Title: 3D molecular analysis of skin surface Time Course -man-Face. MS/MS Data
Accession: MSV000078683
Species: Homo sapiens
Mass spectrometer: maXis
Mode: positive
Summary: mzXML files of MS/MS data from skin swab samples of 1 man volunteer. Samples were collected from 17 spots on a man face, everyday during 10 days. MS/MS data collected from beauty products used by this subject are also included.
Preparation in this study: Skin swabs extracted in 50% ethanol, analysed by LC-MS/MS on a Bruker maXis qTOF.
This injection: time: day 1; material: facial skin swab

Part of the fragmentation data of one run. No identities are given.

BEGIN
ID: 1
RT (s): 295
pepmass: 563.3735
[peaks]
• 563.376 → 100
• 561.282 → 17
• 537.885 → 15
• 315.236 → 13
• 187.119 → 12
• 365.293 → 12
• 492.257 → 12
• 463.262 → 12
• 381.214 → 11
• 211.074 → 11
• 266.180 → 11
• 307.175 → 11
• 351.257 → 11
• 135.013 → 11
END

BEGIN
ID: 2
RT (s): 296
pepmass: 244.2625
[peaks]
• 136.081 → 100
• 135.052 → 93
• 207.100 → 86
• 101.951 → 84
• 168.146 → 68
• 200.043 → 68
• 181.950 → 39
• 228.205 → 34
• 181.121 → 27
END

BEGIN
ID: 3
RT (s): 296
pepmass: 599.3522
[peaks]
• 597.339 → 100
• 221.129 → 56
• 199.101 → 54
• 599.346 → 54
• 316.283 → 53
• 129.108 → 48
• 426.205 → 48
• 393.214 → 47
• 419.167 → 45
• 442.891 → 45
• 519.380 → 45
• 596.332 → 45
• 270.965 → 44
• 523.102 → 44
END

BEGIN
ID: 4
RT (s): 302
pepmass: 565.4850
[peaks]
• 565.488 → 100
• 294.239 → 76
• 563.360 → 43
• 131.008 → 20
• 175.066 → 20
• 177.065 → 20
• 295.237 → 20
• 476.112 → 20
• 521.201 → 20
• 135.048 → 19
• 276.229 → 19
• 563.279 → 19
• 363.211 → 18
• 459.283 → 18
END

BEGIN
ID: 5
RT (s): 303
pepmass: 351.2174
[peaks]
• 349.195 → 100
• 201.061 → 75
• 178.030 → 70
• 312.771 → 67
• 237.145 → 58
• 340.072 → 58
• 349.227 → 57
• 217.076 → 50
• 147.007 → 49
• 349.266 → 49
• 139.055 → 42
• 216.929 → 36
• 110.064 → 33
• 191.176 → 33
END

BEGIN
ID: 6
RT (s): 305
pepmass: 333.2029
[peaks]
• 314.230 → 100
• 220.018 → 98
• 227.058 → 90
• 214.086 → 88
• 331.190 → 86
• 258.083 → 82
• 304.682 → 78
• 280.270 → 74
• 297.201 → 72
• 331.306 → 66
• 221.082 → 64
• 316.283 → 64
• 317.278 → 60
• 331.059 → 42
END

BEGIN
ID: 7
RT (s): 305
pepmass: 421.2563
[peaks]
• 421.252 → 100
• 354.810 → 58
• 411.219 → 57
• 200.024 → 49
• 419.234 → 49
• 139.034 → 47
• 349.186 → 46
• 383.215 → 46
• 405.163 → 45
• 401.207 → 43
• 418.202 → 43
• 209.133 → 42
• 300.266 → 42
• 288.147 → 40
END

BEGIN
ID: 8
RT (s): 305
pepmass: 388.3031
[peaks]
• 388.305 → 100
• 309.166 → 23
• 277.173 → 19
• 145.050 → 19
• 143.005 → 17
• 369.252 → 17
• 369.279 → 16
• 373.202 → 15
• 149.022 → 15
• 332.197 → 15
• 385.228 → 14
• 211.132 → 14
• 370.324 → 13
• 85.026 → 13
END

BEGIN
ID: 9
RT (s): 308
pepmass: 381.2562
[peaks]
• 381.257 → 100
• 379.279 → 75
• 231.052 → 46
• 219.755 → 42
• 379.317 → 42
• 267.172 → 39
• 341.122 → 38
• 365.134 → 38
• 378.984 → 35
• 207.137 → 34
• 363.254 → 33
• 225.059 → 32
• 315.187 → 29
• 339.111 → 29
END

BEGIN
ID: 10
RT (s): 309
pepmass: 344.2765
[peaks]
• 344.279 → 100
• 285.203 → 10
• 240.233 → 8
• 291.234 → 7
• 277.140 → 6
• 231.052 → 6
• 324.240 → 6
• 295.204 → 6
• 163.078 → 5
• 102.978 → 5
• 307.175 → 5
• 118.107 → 5
• 325.269 → 5
• 228.976 → 5
END

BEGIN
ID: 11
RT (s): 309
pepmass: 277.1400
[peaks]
• 277.142 → 100
• 268.227 → 22
• 216.935 → 21
• 275.287 → 18
• 247.167 → 18
• 109.031 → 17
• 238.106 → 17
• 274.268 → 17
• 146.128 → 15
• 256.914 → 14
• 236.160 → 12
• 172.882 → 5
END

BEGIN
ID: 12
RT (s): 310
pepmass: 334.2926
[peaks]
• 332.315 → 100
• 334.293 → 56
• 295.286 → 50
• 305.301 → 31
• 268.282 → 29
• 270.262 → 28
• 244.048 → 27
• 287.189 → 25
• 295.218 → 24
• 101.057 → 24
• 140.921 → 23
• 189.117 → 22
• 214.908 → 21
• 261.104 → 20
END

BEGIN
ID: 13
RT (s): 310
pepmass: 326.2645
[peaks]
• 326.267 → 100
• 122.061 → 22
• 131.964 → 21
• 271.791 → 18
• 247.126 → 18
• 147.111 → 17
• 287.121 → 16
• 229.197 → 15
• 309.212 → 15
• 130.046 → 14
• 285.276 → 14
• 237.191 → 13
• 267.194 → 11
• 294.274 → 11
END

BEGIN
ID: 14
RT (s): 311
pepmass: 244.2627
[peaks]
• 244.261 → 100
• 242.282 → 33
• 102.952 → 26
• 183.100 → 23
• 226.240 → 21
• 121.016 → 19
• 135.050 → 19
• 149.131 → 18
• 153.129 → 17
• 155.140 → 15
• 192.073 → 14
• 107.963 → 13
• 209.190 → 10
• 215.144 → 8
END

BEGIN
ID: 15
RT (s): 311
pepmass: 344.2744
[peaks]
• 344.278 → 100
• 240.239 → 73
• 123.070 → 52
• 342.233 → 51
• 184.031 → 44
• 326.307 → 44
• 103.885 → 37
• 273.135 → 37
• 230.970 → 36
• 242.235 → 36
• 299.328 → 36
• 183.162 → 33
• 274.126 → 32
• 278.895 → 32
END

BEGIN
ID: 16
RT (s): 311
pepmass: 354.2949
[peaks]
• 352.283 → 100
• 303.183 → 17
• 246.901 → 16
• 169.087 → 15
• 129.090 → 15
• 265.145 → 14
• 295.221 → 14
• 296.871 → 13
• 272.251 → 12
• 130.990 → 12
• 227.175 → 12
• 297.200 → 12
• 301.208 → 11
• 175.042 → 10
END

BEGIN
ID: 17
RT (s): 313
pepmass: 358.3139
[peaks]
• 356.271 → 100
• 291.193 → 43
• 179.182 → 42
• 187.160 → 41
• 122.026 → 38
• 220.934 → 35
• 299.077 → 33
• 206.250 → 29
• 356.220 → 29
• 222.193 → 29
• 189.128 → 27
• 266.765 → 25
• 317.200 → 21
• 132.997 → 5
END

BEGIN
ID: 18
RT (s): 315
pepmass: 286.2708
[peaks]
• 286.275 → 100
• 268.262 → 75
• 269.260 → 13
• 216.861 → 12
• 257.243 → 11
• 261.738 → 11
• 212.145 → 10
• 267.185 → 9
• 267.944 → 9
• 181.020 → 9
• 201.058 → 8
• 281.744 → 8
• 100.079 → 8
• 284.289 → 8
END

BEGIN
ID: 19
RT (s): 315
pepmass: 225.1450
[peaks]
• 209.187 → 100
• 223.132 → 78
• 225.147 → 66
• 143.997 → 62
• 90.991 → 60
• 167.155 → 60
• 191.096 → 51
• 135.002 → 49
• 195.053 → 45
• 99.991 → 43
• 184.975 → 43
• 135.115 → 42
• 89.889 → 41
• 119.093 → 41
END

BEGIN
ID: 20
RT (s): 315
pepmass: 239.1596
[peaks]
• 111.083 → 100
• 128.018 → 94
• 237.228 → 92
• 115.986 → 75
• 199.026 → 75
• 237.152 → 60
• 105.065 → 46
• 149.139 → 42
END

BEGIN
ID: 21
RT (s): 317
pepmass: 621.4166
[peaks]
• 621.418 → 100
• 301.225 → 7
• 536.645 → 6
• 121.078 → 6
• 294.251 → 6
• 594.780 → 6
• 536.931 → 6
• 469.146 → 5
• 435.239 → 5
• 298.142 → 5
• 554.856 → 5
• 236.135 → 5
• 548.993 → 5
• 604.351 → 5
END

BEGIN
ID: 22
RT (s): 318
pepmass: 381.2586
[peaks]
• 381.260 → 100
• 321.219 → 26
• 305.221 → 25
• 371.182 → 24
• 115.047 → 23
• 116.059 → 23
• 258.208 → 22
• 267.003 → 22
• 344.250 → 21
• 288.912 → 21
• 295.744 → 21
• 363.246 → 20
• 303.128 → 19
• 323.169 → 19
END

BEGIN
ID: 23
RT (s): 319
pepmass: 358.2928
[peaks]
• 358.294 → 100
• 299.219 → 15
• 175.111 → 13
• 342.310 → 12
• 139.051 → 9
• 109.149 → 9
• 312.320 → 8
• 156.950 → 8
• 338.248 → 8
• 222.917 → 8
• 273.997 → 8
• 303.118 → 8
• 354.333 → 8
• 121.095 → 7
END

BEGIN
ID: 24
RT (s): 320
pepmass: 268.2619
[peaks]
• 268.263 → 100
• 238.249 → 18
• 251.250 → 17
• 249.145 → 16
• 203.081 → 11
• 123.141 → 9
• 250.253 → 9
• 223.167 → 9
• 105.008 → 8
• 76.101 → 8
• 239.257 → 8
• 149.124 → 7
• 170.049 → 7
• 109.097 → 7
END

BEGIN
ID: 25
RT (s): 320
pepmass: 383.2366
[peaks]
• 383.241 → 100
• 381.259 → 61
• 241.159 → 15
• 249.144 → 15
• 349.186 → 14
• 359.386 → 14
• 380.236 → 14
• 297.111 → 13
• 229.123 → 13
• 341.140 → 13
• 380.293 → 12
• 323.677 → 12
• 331.142 → 11
• 321.158 → 11
END

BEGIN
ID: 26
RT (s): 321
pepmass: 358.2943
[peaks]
• 358.296 → 100
• 227.103 → 15
• 303.100 → 14
• 356.262 → 12
• 198.128 → 11
• 166.055 → 11
• 277.962 → 11
• 322.164 → 11
• 299.220 → 11
• 340.247 → 10
• 273.151 → 9
• 297.101 → 8
• 300.214 → 8
• 340.277 → 8
END

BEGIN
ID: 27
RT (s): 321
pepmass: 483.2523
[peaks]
• 483.254 → 100
• 481.271 → 27
• 130.046 → 18
• 471.316 → 18
• 286.272 → 17
• 125.092 → 16
• 456.837 → 16
• 419.122 → 16
• 239.117 → 15
• 320.291 → 15
• 463.301 → 15
• 277.179 → 14
• 352.287 → 14
• 444.198 → 14
END

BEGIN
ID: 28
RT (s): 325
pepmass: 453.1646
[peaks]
• 453.164 → 100
• 451.252 → 16
• 257.712 → 15
• 184.206 → 15
• 226.159 → 13
• 135.011 → 12
• 133.082 → 11
• 183.144 → 11
• 227.064 → 11
• 293.145 → 10
• 188.035 → 10
• 206.053 → 9
• 433.886 → 8
• 277.203 → 8
END

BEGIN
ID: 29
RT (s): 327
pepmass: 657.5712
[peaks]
• 340.281 → 100
• 341.284 → 58
• 268.263 → 37
• 487.334 → 19
• 532.577 → 18
• 593.383 → 18
• 198.855 → 18
• 329.310 → 18
• 437.176 → 18
• 356.078 → 17
• 209.121 → 16
• 318.315 → 16
• 626.295 → 16
• 307.053 → 16
END

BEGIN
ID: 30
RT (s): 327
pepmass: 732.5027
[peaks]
• 318.306 → 100
• 437.199 → 81
• 730.427 → 61
• 425.166 → 51
• 282.281 → 47
• 445.198 → 46
• 655.211 → 46
• 312.275 → 45
• 324.218 → 43
• 142.185 → 42
• 226.947 → 42
• 462.291 → 42
• 313.208 → 41
• 658.337 → 40
END

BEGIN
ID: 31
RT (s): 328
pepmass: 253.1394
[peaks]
• 253.142 → 100
• 103.077 → 17
• 82.941 → 13
• 251.182 → 12
• 246.111 → 12
• 217.087 → 11
• 199.076 → 10
• 227.079 → 10
• 251.095 → 10
• 251.147 → 7
• 189.950 → 7
• 192.935 → 4
END

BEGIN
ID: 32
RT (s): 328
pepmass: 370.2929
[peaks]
• 370.295 → 100
• 268.262 → 79
• 269.264 → 11
• 241.787 → 11
• 259.075 → 11
• 253.214 → 10
• 311.217 → 10
• 329.237 → 9
• 356.942 → 9
• 172.986 → 9
• 238.889 → 9
• 268.194 → 9
• 277.213 → 8
• 363.424 → 8
END

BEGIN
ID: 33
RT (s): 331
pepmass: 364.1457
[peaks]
• 362.325 → 100
• 323.119 → 37
• 344.319 → 33
• 136.923 → 23
• 266.205 → 21
• 349.198 → 21
• 121.036 → 19
• 192.927 → 19
• 326.304 → 18
• 362.257 → 18
• 349.302 → 16
• 133.126 → 15
• 306.130 → 15
• 345.315 → 15
END

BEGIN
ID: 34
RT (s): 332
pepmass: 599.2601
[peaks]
• 599.264 → 100
• 311.130 → 31
• 142.939 → 14
• 312.130 → 12
• 597.385 → 9
• 261.934 → 9
• 147.916 → 8
• 337.200 → 8
• 441.025 → 8
• 482.570 → 8
• 510.781 → 7
• 585.357 → 7
• 594.363 → 7
• 251.154 → 7
END

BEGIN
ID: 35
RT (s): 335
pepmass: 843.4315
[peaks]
• 311.125 → 100
• 312.123 → 19
• 158.899 → 14
• 142.940 → 10
• 343.147 → 10
• 346.217 → 10
• 313.125 → 10
• 297.846 → 9
• 329.121 → 9
• 810.382 → 9
• 599.247 → 9
• 794.473 → 9
• 418.206 → 8
• 600.252 → 8
END

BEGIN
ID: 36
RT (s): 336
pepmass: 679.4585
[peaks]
• 679.460 → 100
• 322.269 → 78
• 337.109 → 21
• 676.372 → 17
• 391.247 → 16
• 283.274 → 16
• 399.259 → 16
• 525.239 → 14
• 103.106 → 12
• 242.998 → 12
• 279.098 → 11
• 324.293 → 11
• 351.175 → 11
• 389.261 → 11
END

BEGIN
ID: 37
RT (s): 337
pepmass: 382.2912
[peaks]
• 382.289 → 100
• 311.129 → 53
• 361.669 → 42
• 365.163 → 42
• 375.115 → 37
• 186.132 → 36
• 380.270 → 36
• 280.266 → 35
• 251.166 → 34
• 343.131 → 34
• 378.236 → 31
• 132.104 → 29
• 322.270 → 29
• 361.166 → 29
END

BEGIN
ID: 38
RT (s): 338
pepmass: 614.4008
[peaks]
• 300.288 → 100
• 282.280 → 43
• 301.292 → 23
• 322.270 → 20
• 252.272 → 16
• 323.276 → 15
• 390.236 → 15
• 299.184 → 15
• 264.274 → 14
• 337.103 → 14
• 611.805 → 13
• 612.332 → 13
• 349.223 → 12
• 197.143 → 12
END

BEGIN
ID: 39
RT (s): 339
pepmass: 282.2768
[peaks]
• 282.280 → 100
• 266.288 → 22
• 111.932 → 11
• 264.282 → 10
• 206.196 → 9
• 275.809 → 8
• 224.128 → 8
• 253.252 → 7
• 109.102 → 7
• 265.214 → 7
• 211.204 → 7
• 267.185 → 7
• 202.939 → 6
• 252.269 → 6
END

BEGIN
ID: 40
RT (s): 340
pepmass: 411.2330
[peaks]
• 411.237 → 100
• 409.267 → 28
• 409.227 → 27
• 349.685 → 21
• 145.105 → 19
• 409.296 → 18
• 122.017 → 18
• 193.154 → 18
• 299.191 → 17
• 312.130 → 17
• 286.252 → 17
• 343.133 → 17
• 312.268 → 16
• 120.946 → 16
END

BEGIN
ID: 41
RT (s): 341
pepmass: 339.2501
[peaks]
• 337.104 → 100
• 339.252 → 56
• 317.168 → 21
• 321.154 → 20
• 311.941 → 20
• 336.196 → 19
• 207.177 → 16
• 299.167 → 16
• 256.073 → 15
• 337.230 → 14
• 103.053 → 12
• 271.116 → 12
• 297.201 → 12
• 317.193 → 11
END

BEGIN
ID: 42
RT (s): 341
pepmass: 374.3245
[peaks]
• 374.328 → 100
• 372.311 → 60
• 255.233 → 57
• 313.238 → 28
• 247.204 → 16
• 328.363 → 16
• 268.267 → 15
• 124.088 → 15
• 269.268 → 15
• 208.126 → 14
• 344.183 → 14
• 371.259 → 14
• 314.248 → 14
• 123.110 → 13
END

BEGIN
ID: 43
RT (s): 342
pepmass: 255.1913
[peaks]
• 255.193 → 100
• 155.113 → 38
• 111.079 → 33
• 130.997 → 27
• 208.098 → 27
• 177.017 → 23
• 187.059 → 23
• 219.212 → 23
• 240.161 → 21
• 97.101 → 21
• 95.077 → 19
• 252.116 → 19
• 135.002 → 18
• 235.200 → 18
END

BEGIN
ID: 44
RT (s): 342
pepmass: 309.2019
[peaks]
• 309.206 → 100
• 143.050 → 60
• 107.972 → 56
• 131.992 → 56
• 197.149 → 52
• 264.171 → 51
• 194.123 → 49
• 293.207 → 44
• 142.935 → 42
• 239.080 → 40
• 265.175 → 38
• 131.081 → 34
• 160.947 → 34
• 307.157 → 31
END

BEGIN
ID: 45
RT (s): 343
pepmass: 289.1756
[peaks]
• 289.178 → 100
• 248.097 → 18
• 266.122 → 15
• 160.085 → 15
• 113.058 → 14
• 196.995 → 14
• 205.194 → 13
• 170.854 → 11
• 249.994 → 10
• 149.131 → 8
• 287.182 → 7
• 122.028 → 6
• 163.078 → 6
END

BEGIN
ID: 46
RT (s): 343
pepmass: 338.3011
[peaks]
• 338.302 → 100
• 114.849 → 37
• 271.165 → 33
• 98.060 → 31
• 254.248 → 31
• 130.080 → 30
• 276.057 → 29
• 106.051 → 28
• 176.078 → 27
• 336.218 → 27
• 179.168 → 25
• 307.007 → 25
• 317.303 → 23
• 197.171 → 23
END

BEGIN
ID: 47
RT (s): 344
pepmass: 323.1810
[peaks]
• 323.184 → 100
• 201.021 → 42
• 142.938 → 37
• 117.056 → 35
• 171.847 → 26
• 305.204 → 26
• 111.077 → 24
• 127.034 → 23
• 279.963 → 22
• 281.717 → 22
• 253.021 → 21
• 229.765 → 21
• 321.654 → 18
• 279.723 → 17
END

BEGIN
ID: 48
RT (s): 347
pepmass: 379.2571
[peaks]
• 311.124 → 100
• 336.287 → 70
• 377.162 → 60
• 115.890 → 52
• 279.134 → 45
• 357.187 → 45
• 207.186 → 44
• 271.168 → 44
• 362.267 → 44
• 377.231 → 41
• 359.209 → 40
• 321.136 → 38
• 361.257 → 37
• 377.346 → 37
END

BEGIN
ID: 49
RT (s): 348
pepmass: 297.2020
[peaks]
• 297.204 → 100
• 282.285 → 48
• 158.966 → 31
• 257.240 → 28
• 179.136 → 27
• 248.100 → 23
• 245.228 → 23
• 295.118 → 23
• 294.210 → 22
• 109.027 → 21
• 279.277 → 21
• 119.087 → 20
• 95.865 → 18
• 282.045 → 18
END

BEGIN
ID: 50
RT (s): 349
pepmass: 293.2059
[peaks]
• 291.193 → 100
• 278.284 → 68
• 213.903 → 62
• 107.051 → 60
• 235.108 → 60
• 158.961 → 59
• 129.994 → 55
• 183.823 → 54
• 291.160 → 53
• 293.206 → 52
• 181.092 → 47
• 212.154 → 47
• 157.077 → 46
• 277.203 → 46
END

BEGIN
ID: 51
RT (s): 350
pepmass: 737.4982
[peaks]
• 737.500 → 100
• 142.941 → 15
• 180.022 → 14
• 469.939 → 14
• 249.170 → 14
• 429.271 → 13
• 734.907 → 13
• 523.352 → 13
• 207.131 → 12
• 347.203 → 12
• 723.449 → 12
• 716.853 → 12
• 327.203 → 11
• 684.425 → 11
END

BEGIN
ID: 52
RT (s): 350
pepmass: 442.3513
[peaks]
• 442.350 → 100
• 385.156 → 34
• 174.939 → 30
• 136.921 → 29
• 333.214 → 24
• 175.100 → 24
• 242.115 → 24
• 306.234 → 23
• 269.147 → 23
• 393.174 → 23
• 411.764 → 23
• 430.480 → 23
• 250.180 → 21
• 425.260 → 21
END

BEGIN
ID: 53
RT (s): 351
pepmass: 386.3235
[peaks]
• 386.321 → 100
• 384.290 → 48
• 235.148 → 35
• 327.210 → 31
• 129.061 → 29
• 275.951 → 29
• 322.268 → 29
• 281.243 → 26
• 341.052 → 26
• 269.238 → 24
• 311.238 → 24
• 362.950 → 24
• 133.108 → 24
• 132.097 → 23
END

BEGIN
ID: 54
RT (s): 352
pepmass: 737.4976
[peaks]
• 737.500 → 100
• 735.443 → 9
• 549.636 → 8
• 727.786 → 8
• 179.014 → 8
• 158.969 → 7
• 283.226 → 7
• 301.090 → 7
• 427.224 → 7
• 614.343 → 7
• 226.953 → 6
• 629.815 → 6
• 365.129 → 6
• 254.876 → 6
END

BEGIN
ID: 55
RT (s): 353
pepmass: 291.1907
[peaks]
• 291.192 → 100
• 275.198 → 16
• 248.254 → 13
• 177.007 → 12
• 265.211 → 12
• 210.127 → 10
• 260.153 → 10
• 142.102 → 9
• 151.878 → 9
• 289.176 → 9
• 150.132 → 9
• 161.132 → 9
• 135.097 → 8
• 257.205 → 8
END

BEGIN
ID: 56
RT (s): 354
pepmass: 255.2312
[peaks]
• 125.099 → 100
• 189.164 → 70
• 93.068 → 67
• 136.119 → 67
• 151.146 → 67
• 214.147 → 66
• 253.153 → 66
• 184.239 → 62
• 168.069 → 59
• 219.213 → 59
• 235.203 → 59
• 137.142 → 58
• 188.024 → 58
• 235.133 → 55
END

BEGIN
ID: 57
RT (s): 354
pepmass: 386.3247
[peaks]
• 386.325 → 100
• 269.238 → 32
• 226.255 → 23
• 349.417 → 17
• 308.271 → 15
• 369.279 → 15
• 223.173 → 14
• 257.249 → 13
• 327.253 → 12
• 384.227 → 12
• 338.946 → 12
• 299.246 → 12
• 131.827 → 12
• 275.192 → 12
END

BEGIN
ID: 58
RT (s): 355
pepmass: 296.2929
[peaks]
• 296.295 → 100
• 294.208 → 51
• 266.291 → 26
• 167.113 → 25
• 122.103 → 24
• 277.199 → 21
• 237.221 → 20
• 267.289 → 20
• 87.077 → 19
• 220.207 → 18
• 153.109 → 17
• 257.246 → 17
• 193.159 → 15
• 232.206 → 15
END

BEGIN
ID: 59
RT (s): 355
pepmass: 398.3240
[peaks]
• 398.325 → 100
• 357.144 → 34
• 391.200 → 16
• 364.708 → 15
• 182.092 → 15
• 286.990 → 14
• 349.183 → 14
• 395.273 → 13
• 396.235 → 12
• 355.142 → 12
• 396.319 → 12
• 281.243 → 12
• 311.194 → 12
• 384.767 → 12
END

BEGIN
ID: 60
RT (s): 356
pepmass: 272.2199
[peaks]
• 272.222 → 100
• 243.883 → 80
• 125.099 → 79
• 171.057 → 79
• 219.208 → 79
• 254.283 → 79
• 257.933 → 71
• 91.057 → 67
• 255.296 → 67
• 227.163 → 64
• 256.035 → 61
• 166.173 → 60
• 229.213 → 59
• 245.166 → 59
END

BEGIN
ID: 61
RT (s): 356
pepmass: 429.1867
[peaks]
• 429.188 → 100
• 427.311 → 43
• 349.291 → 41
• 243.163 → 40
• 367.135 → 30
• 240.980 → 28
• 370.154 → 28
• 349.149 → 27
• 348.948 → 26
• 323.191 → 25
• 367.201 → 25
• 219.039 → 25
• 265.062 → 25
• 269.199 → 25
END

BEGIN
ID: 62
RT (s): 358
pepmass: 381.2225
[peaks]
• 381.224 → 100
• 135.115 → 17
• 373.694 → 16
• 379.245 → 15
• 284.249 → 13
• 351.324 → 13
• 238.069 → 11
• 239.142 → 11
• 295.194 → 11
• 129.151 → 11
• 154.096 → 11
• 325.248 → 10
• 363.280 → 9
• 379.290 → 9
END

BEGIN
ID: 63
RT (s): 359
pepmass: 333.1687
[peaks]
• 253.214 → 100
• 331.188 → 29
• 254.216 → 20
• 123.123 → 15
• 246.245 → 12
• 330.335 → 12
• 271.136 → 11
• 255.224 → 11
• 299.242 → 11
• 135.060 → 11
• 251.987 → 11
• 253.068 → 11
• 292.168 → 10
• 290.161 → 10
END

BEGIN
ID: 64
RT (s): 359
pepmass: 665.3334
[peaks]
• 355.154 → 100
• 356.151 → 21
• 663.424 → 20
• 357.148 → 20
• 142.933 → 19
• 355.256 → 14
• 522.524 → 14
• 379.278 → 14
• 662.446 → 14
• 125.973 → 13
• 355.335 → 13
• 198.064 → 12
• 485.327 → 12
• 291.162 → 11
END

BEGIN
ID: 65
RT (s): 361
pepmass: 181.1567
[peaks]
• 163.147 → 100
• 181.156 → 60
• 165.087 → 53
• 113.055 → 46
• 118.079 → 43
• 159.974 → 42
• 97.065 → 40
• 164.160 → 39
END

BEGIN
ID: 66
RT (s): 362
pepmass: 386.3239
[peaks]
• 386.322 → 100
• 94.075 → 21
• 302.955 → 20
• 352.837 → 18
• 356.258 → 17
• 261.181 → 17
• 289.172 → 16
• 347.262 → 15
• 322.876 → 14
• 337.277 → 12
• 162.083 → 11
• 236.989 → 11
• 138.887 → 11
• 274.182 → 11
END

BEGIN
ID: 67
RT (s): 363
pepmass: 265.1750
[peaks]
• 265.179 → 100
• 229.123 → 16
• 243.221 → 15
• 263.131 → 14
• 219.136 → 12
• 223.209 → 11
• 252.148 → 11
• 212.917 → 11
• 222.169 → 10
• 155.046 → 8
• 98.977 → 7
• 222.196 → 4
END

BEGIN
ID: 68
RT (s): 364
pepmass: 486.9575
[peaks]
• 484.840 → 100
• 338.850 → 68
• 276.156 → 67
• 370.891 → 65
• 409.187 → 65
• 470.241 → 64
• 421.211 → 62
• 355.177 → 58
• 485.344 → 58
• 305.152 → 56
• 483.304 → 56
• 125.096 → 55
• 484.941 → 53
• 142.943 → 52
END

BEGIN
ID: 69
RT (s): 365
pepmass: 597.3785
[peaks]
• 565.354 → 100
• 265.168 → 66
• 594.318 → 53
• 333.203 → 52
• 445.286 → 52
• 564.854 → 49
• 280.193 → 46
• 520.338 → 46
• 229.210 → 45
• 594.352 → 43
• 564.345 → 42
• 305.176 → 41
• 334.221 → 41
• 494.296 → 41
END

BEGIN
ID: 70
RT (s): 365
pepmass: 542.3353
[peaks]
• 542.335 → 100
• 346.792 → 8
• 461.255 → 8
• 280.203 → 8
• 447.936 → 8
• 459.317 → 7
• 504.825 → 7
• 442.527 → 7
• 251.075 → 7
• 439.743 → 6
• 414.069 → 6
• 432.266 → 6
• 497.114 → 6
• 78.952 → 6
END

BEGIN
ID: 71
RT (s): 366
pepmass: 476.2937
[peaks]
• 476.296 → 100
• 332.698 → 15
• 370.158 → 14
• 246.195 → 12
• 474.309 → 12
• 221.135 → 12
• 190.112 → 11
• 233.920 → 11
• 420.195 → 11
• 207.137 → 10
• 369.142 → 10
• 392.201 → 10
• 245.212 → 10
• 453.077 → 10
END

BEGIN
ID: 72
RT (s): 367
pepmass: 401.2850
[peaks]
• 401.287 → 100
• 399.332 → 21
• 399.276 → 11
• 398.335 → 8
• 135.013 → 7
• 394.170 → 7
• 144.102 → 6
• 239.239 → 6
• 357.243 → 6
• 133.082 → 6
• 343.914 → 6
• 393.656 → 6
• 321.250 → 5
• 341.203 → 5
END

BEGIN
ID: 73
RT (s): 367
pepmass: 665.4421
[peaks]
• 665.441 → 100
• 357.147 → 15
• 399.202 → 12
• 619.900 → 11
• 621.388 → 11
• 663.405 → 11
• 121.063 → 11
• 397.198 → 10
• 547.385 → 10
• 205.097 → 9
• 322.257 → 9
• 645.324 → 9
• 371.151 → 9
• 421.493 → 9
END

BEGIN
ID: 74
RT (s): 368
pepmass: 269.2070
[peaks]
• 269.210 → 100
• 253.213 → 75
• 251.201 → 33
• 127.074 → 32
• 151.153 → 30
• 146.063 → 29
• 98.985 → 29
• 141.126 → 26
• 249.177 → 26
• 161.134 → 24
• 193.159 → 24
• 197.032 → 23
• 262.775 → 22
• 149.129 → 20
END

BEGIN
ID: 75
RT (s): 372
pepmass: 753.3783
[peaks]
• 399.180 → 100
• 673.425 → 15
• 400.180 → 13
• 279.287 → 9
• 320.224 → 9
• 486.130 → 9
• 415.264 → 9
• 749.792 → 8
• 247.129 → 8
• 269.170 → 8
• 175.108 → 8
• 267.155 → 8
• 381.250 → 8
• 674.446 → 8
END

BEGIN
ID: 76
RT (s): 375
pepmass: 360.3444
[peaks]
• 342.339 → 100
• 158.956 → 37
• 210.961 → 35
• 319.150 → 35
• 106.051 → 34
• 294.239 → 34
• 249.237 → 32
• 128.973 → 30
• 226.956 → 29
• 165.008 → 28
• 281.243 → 27
• 296.841 → 27
• 109.106 → 26
• 323.234 → 26
END

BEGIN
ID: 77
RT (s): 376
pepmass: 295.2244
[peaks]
• 295.222 → 100
• 293.211 → 32
• 277.212 → 27
• 75.042 → 19
• 193.115 → 17
• 80.893 → 17
• 163.032 → 16
• 133.100 → 16
• 131.086 → 15
• 157.087 → 15
• 257.242 → 15
• 135.055 → 14
• 179.142 → 14
• 160.085 → 13
END

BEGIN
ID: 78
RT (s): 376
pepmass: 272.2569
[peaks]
• 219.212 → 100
• 272.258 → 74
• 237.217 → 52
• 238.219 → 50
• 115.109 → 34
• 257.236 → 33
• 143.105 → 32
• 239.133 → 32
• 256.245 → 31
• 97.061 → 29
• 207.206 → 28
• 149.136 → 26
• 165.128 → 26
• 186.156 → 25
END

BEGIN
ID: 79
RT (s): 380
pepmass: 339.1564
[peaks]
• 339.158 → 100
• 117.058 → 9
• 337.098 → 6
• 336.736 → 6
• 324.347 → 5
• 231.179 → 5
• 233.837 → 4
• 295.176 → 4
• 95.002 → 4
• 135.087 → 4
• 142.939 → 4
• 184.863 → 3
• 236.731 → 3
• 161.099 → 3
END

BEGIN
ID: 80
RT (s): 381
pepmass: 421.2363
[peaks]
• 421.233 → 100
• 341.272 → 13
• 419.296 → 6
• 321.139 → 5
• 110.108 → 5
• 149.015 → 5
• 201.976 → 5
• 125.128 → 5
• 211.908 → 5
• 365.144 → 4
• 372.176 → 4
• 311.224 → 4
• 342.264 → 4
• 237.152 → 4
END

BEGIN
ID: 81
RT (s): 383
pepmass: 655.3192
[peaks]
• 655.319 → 100
• 652.394 → 28
• 142.948 → 27
• 648.376 → 25
• 339.158 → 25
• 249.130 → 21
• 653.400 → 19
• 357.243 → 18
• 381.234 → 17
• 463.202 → 17
• 100.913 → 16
• 635.427 → 16
• 341.133 → 16
• 445.214 → 16
END

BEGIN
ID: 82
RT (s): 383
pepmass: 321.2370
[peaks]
• 319.223 → 100
• 321.236 → 97
• 255.019 → 59
• 303.222 → 55
• 209.082 → 53
• 174.195 → 50
• 107.059 → 50
• 236.175 → 43
• 252.186 → 42
• 302.235 → 36
• 135.108 → 35
• 280.206 → 35
• 301.222 → 35
• 281.206 → 34
END

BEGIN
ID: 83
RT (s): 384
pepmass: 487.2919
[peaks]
• 407.338 → 100
• 408.341 → 24
• 239.151 → 20
• 133.087 → 11
• 257.251 → 9
• 221.135 → 7
• 142.939 → 7
• 409.354 → 5
• 441.271 → 5
• 169.927 → 4
• 419.187 → 4
• 403.050 → 4
• 258.248 → 4
• 302.273 → 4
END

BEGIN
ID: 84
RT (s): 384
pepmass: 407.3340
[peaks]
• 339.161 → 100
• 407.333 → 75
• 133.081 → 74
• 340.159 → 65
• 239.150 → 59
• 142.941 → 32
• 166.085 → 32
• 371.182 → 32
• 405.231 → 32
• 107.039 → 31
• 251.191 → 31
• 343.220 → 31
• 293.220 → 30
• 364.327 → 30
END

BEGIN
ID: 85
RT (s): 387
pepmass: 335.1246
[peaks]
• 335.125 → 100
• 295.166 → 22
• 296.175 → 18
• 290.703 → 11
• 240.266 → 9
• 332.353 → 9
• 294.961 → 8
• 293.183 → 7
• 332.320 → 7
• 333.330 → 7
• 333.235 → 7
• 176.972 → 7
• 294.247 → 6
• 319.188 → 6
END

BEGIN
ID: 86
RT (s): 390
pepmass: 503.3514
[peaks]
• 503.353 → 100
• 501.365 → 11
• 313.276 → 10
• 488.282 → 10
• 492.024 → 9
• 483.462 → 9
• 487.788 → 8
• 488.050 → 8
• 488.538 → 8
• 311.210 → 7
• 135.002 → 7
• 144.078 → 7
• 496.373 → 7
• 398.981 → 6
END

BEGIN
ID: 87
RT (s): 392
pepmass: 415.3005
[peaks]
• 415.304 → 100
• 280.329 → 11
• 408.869 → 11
• 171.125 → 11
• 371.178 → 10
• 299.211 → 10
• 301.122 → 9
• 405.283 → 9
• 205.140 → 9
• 291.278 → 9
• 355.308 → 9
• 372.165 → 9
• 413.268 → 9
• 247.057 → 9
END

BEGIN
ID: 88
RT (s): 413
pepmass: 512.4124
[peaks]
• 512.413 → 100
• 348.240 → 67
• 348.769 → 43
• 377.172 → 39
• 397.150 → 39
• 112.028 → 38
• 249.164 → 37
• 509.418 → 37
• 235.126 → 35
• 309.198 → 33
• 401.202 → 33
• 118.096 → 31
• 495.387 → 31
• 215.153 → 30
END

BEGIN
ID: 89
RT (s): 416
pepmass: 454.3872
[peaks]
• 454.386 → 100
• 144.114 → 11
• 379.189 → 11
• 251.128 → 10
• 432.242 → 10
• 337.321 → 9
• 348.744 → 9
• 407.988 → 9
• 320.816 → 8
• 309.191 → 8
• 311.249 → 8
• 312.919 → 8
• 333.116 → 7
• 295.146 → 7
END

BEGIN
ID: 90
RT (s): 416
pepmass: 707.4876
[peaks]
• 707.488 → 100
• 690.797 → 18
• 693.452 → 17
• 673.436 → 15
• 587.579 → 15
• 442.920 → 14
• 702.749 → 13
• 309.240 → 12
• 687.370 → 12
• 569.109 → 12
• 663.418 → 12
• 229.750 → 11
• 321.236 → 11
• 380.344 → 11
END

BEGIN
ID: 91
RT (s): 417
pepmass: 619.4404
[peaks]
• 619.435 → 100
• 322.271 → 44
• 585.865 → 14
• 585.368 → 12
• 321.231 → 10
• 549.827 → 8
• 617.331 → 8
• 491.220 → 7
• 543.327 → 7
• 550.070 → 7
• 365.163 → 7
• 339.250 → 7
• 345.222 → 7
• 617.420 → 7
END
